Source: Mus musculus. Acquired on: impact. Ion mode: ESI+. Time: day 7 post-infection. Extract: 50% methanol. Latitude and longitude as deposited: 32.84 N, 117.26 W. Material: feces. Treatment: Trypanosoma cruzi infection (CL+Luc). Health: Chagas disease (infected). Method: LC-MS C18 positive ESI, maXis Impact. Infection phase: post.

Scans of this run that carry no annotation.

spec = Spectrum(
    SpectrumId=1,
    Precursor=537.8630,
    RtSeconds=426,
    ions=[(504.330, 999), (504.835, 577), (117.096, 468), (511.334, 411), (131.074, 406), (175.136, 337), (535.314, 324), (361.190, 300), (419.226, 266), (103.081, 198)]
)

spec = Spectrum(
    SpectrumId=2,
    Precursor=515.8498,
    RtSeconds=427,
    ions=[(514.262, 999), (513.316, 552), (482.320, 475), (489.321, 325), (117.093, 286), (175.140, 251), (433.244, 234), (482.815, 179), (491.299, 166), (186.023, 144)]
)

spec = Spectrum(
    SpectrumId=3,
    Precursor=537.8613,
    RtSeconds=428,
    ions=[(504.329, 999), (117.096, 636), (361.189, 620), (131.076, 580), (504.831, 564), (535.311, 464), (511.341, 414), (477.264, 397), (536.316, 390), (419.228, 372)]
)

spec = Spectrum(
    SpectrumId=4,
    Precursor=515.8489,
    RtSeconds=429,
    ions=[(513.320, 999), (514.260, 960), (513.357, 853), (514.325, 495), (482.316, 458), (489.329, 353), (375.200, 307), (482.821, 295), (117.094, 263), (491.281, 256)]
)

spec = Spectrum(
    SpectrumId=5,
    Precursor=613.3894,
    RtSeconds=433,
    ions=[(613.388, 999), (577.375, 237), (577.880, 139), (131.074, 132), (578.381, 60), (230.122, 24), (117.094, 22), (578.883, 20), (259.137, 20), (441.337, 17)]
)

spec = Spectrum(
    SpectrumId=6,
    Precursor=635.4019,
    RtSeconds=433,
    ions=[(635.401, 999), (599.392, 213), (599.889, 210), (131.074, 170), (600.402, 59), (103.080, 36), (357.231, 32), (230.122, 30), (633.446, 30), (600.894, 22)]
)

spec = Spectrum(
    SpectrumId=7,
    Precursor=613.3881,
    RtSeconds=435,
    ions=[(613.388, 999), (577.376, 205), (577.878, 124), (131.074, 82), (578.383, 68), (230.121, 23), (117.095, 21), (175.138, 19), (584.381, 19), (441.335, 18)]
)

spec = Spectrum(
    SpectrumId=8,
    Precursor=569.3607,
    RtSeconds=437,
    ions=[(569.361, 999), (533.352, 51), (533.852, 37), (131.074, 35), (117.094, 31), (165.094, 30), (142.941, 20), (540.357, 19), (534.356, 19), (175.135, 16)]
)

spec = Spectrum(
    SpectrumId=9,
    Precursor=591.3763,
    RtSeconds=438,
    ions=[(591.375, 999), (151.079, 130), (555.365, 68), (555.866, 32), (131.072, 32), (117.094, 31), (191.110, 28), (175.077, 27), (556.368, 20), (589.408, 19)]
)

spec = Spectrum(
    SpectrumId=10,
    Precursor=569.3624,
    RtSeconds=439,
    ions=[(569.361, 999), (533.349, 39), (533.855, 23), (117.094, 22), (175.135, 19), (131.073, 17), (540.359, 17), (142.943, 16), (540.857, 15), (165.094, 14)]
)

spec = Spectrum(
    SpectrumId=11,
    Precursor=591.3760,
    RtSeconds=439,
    ions=[(591.375, 999), (151.080, 70), (555.367, 46), (562.372, 31), (555.863, 28), (117.095, 24), (131.075, 19), (562.871, 19), (191.110, 18), (579.336, 15)]
)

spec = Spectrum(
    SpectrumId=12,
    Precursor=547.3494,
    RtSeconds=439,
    ions=[(547.348, 999), (511.338, 35), (511.843, 25), (518.348, 22), (117.095, 21), (175.136, 19), (545.353, 16), (505.322, 14), (375.202, 12), (518.846, 12)]
)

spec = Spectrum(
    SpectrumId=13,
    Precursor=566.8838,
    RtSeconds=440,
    ions=[(117.095, 999), (533.351, 964), (540.360, 885), (175.136, 681), (361.189, 650), (131.074, 528), (142.943, 492), (165.096, 491), (533.851, 484), (419.230, 472)]
)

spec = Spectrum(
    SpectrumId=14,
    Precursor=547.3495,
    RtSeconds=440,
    ions=[(547.349, 999), (511.341, 32), (375.201, 22), (117.095, 20), (518.345, 19), (511.839, 19), (505.328, 18), (433.243, 17), (175.137, 14), (317.160, 14)]
)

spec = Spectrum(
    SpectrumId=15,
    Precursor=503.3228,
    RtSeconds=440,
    ions=[(503.324, 999), (467.314, 498), (501.355, 285), (467.814, 207), (500.379, 82), (468.313, 57), (131.075, 54), (468.822, 40), (159.120, 35), (109.107, 35)]
)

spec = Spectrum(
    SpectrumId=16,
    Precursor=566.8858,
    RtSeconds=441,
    ions=[(540.360, 999), (117.094, 961), (533.356, 950), (175.137, 832), (419.228, 616), (477.269, 478), (165.095, 425), (540.862, 421), (103.043, 408), (303.143, 375)]
)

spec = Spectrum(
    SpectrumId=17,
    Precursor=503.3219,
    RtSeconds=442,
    ions=[(503.321, 999), (501.358, 739), (467.313, 325), (467.815, 211), (500.341, 70), (468.314, 68), (131.074, 57), (500.377, 51), (117.095, 40), (95.091, 32)]
)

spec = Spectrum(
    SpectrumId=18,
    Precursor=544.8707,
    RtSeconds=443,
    ions=[(518.344, 999), (543.317, 952), (511.338, 870), (543.368, 609), (523.328, 559), (519.345, 555), (117.094, 501), (518.849, 497), (175.134, 448), (505.319, 397)]
)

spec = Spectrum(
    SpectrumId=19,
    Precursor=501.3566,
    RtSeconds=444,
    ions=[(501.357, 999), (499.374, 71), (467.310, 61), (499.343, 60), (467.813, 30), (498.332, 16), (468.317, 12), (145.104, 8), (122.032, 8), (131.073, 7)]
)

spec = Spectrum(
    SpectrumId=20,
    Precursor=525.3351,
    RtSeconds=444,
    ions=[(525.335, 999), (184.078, 137), (496.842, 37), (104.111, 36), (131.072, 31), (496.334, 29), (489.337, 29), (489.828, 28), (117.095, 25), (142.942, 21)]
)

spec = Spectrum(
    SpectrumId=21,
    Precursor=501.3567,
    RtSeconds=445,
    ions=[(501.357, 999), (499.375, 72), (499.344, 54), (467.311, 38), (498.363, 20), (467.813, 20), (498.329, 14), (87.049, 11), (468.316, 10), (499.279, 10)]
)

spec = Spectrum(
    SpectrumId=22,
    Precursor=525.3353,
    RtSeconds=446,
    ions=[(525.334, 999), (184.077, 106), (496.334, 43), (341.309, 27), (447.256, 26), (104.111, 26), (496.839, 19), (523.323, 17), (165.095, 16), (117.093, 15)]
)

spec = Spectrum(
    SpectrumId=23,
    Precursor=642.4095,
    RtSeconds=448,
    ions=[(642.408, 999), (469.368, 508), (165.095, 325), (470.370, 110), (606.394, 86), (131.074, 79), (606.900, 70), (166.098, 47), (199.024, 46), (607.404, 40)]
)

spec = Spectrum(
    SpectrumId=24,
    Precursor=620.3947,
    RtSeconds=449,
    ions=[(620.395, 999), (584.383, 69), (584.888, 54), (131.073, 42), (165.096, 24), (175.136, 23), (585.389, 21), (617.405, 21), (117.094, 20), (591.395, 16)]
)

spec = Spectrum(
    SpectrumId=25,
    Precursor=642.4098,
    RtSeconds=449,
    ions=[(642.408, 999), (469.367, 216), (165.095, 150), (470.371, 64), (117.095, 36), (606.394, 35), (131.075, 31), (175.136, 27), (606.895, 27), (199.022, 22)]
)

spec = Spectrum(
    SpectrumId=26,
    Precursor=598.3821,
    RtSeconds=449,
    ions=[(598.382, 999), (562.373, 81), (562.874, 49), (131.075, 41), (117.095, 23), (569.380, 19), (563.370, 18), (175.138, 14), (103.081, 11), (99.083, 11)]
)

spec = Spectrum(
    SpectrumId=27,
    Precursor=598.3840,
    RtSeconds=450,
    ions=[(598.382, 999), (562.370, 42), (117.095, 34), (562.874, 24), (131.073, 16), (563.371, 14), (175.136, 13), (233.179, 12), (569.380, 11), (569.886, 10)]
)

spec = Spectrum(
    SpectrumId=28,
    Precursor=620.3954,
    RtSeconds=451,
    ions=[(620.394, 999), (584.384, 36), (175.136, 26), (131.074, 26), (117.095, 25), (584.884, 21), (591.391, 20), (165.096, 18), (103.043, 15), (591.897, 15)]
)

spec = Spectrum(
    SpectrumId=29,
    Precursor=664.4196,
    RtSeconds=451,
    ions=[(664.422, 999), (117.095, 44), (131.074, 28), (175.137, 27), (628.404, 25), (635.918, 22), (635.411, 20), (628.903, 18), (661.455, 17), (551.304, 17)]
)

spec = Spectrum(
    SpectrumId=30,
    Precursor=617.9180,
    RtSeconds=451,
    ions=[(584.383, 999), (591.392, 724), (117.094, 630), (131.074, 625), (175.137, 593), (616.351, 442), (584.888, 430), (103.042, 418), (614.400, 357), (615.393, 351)]
)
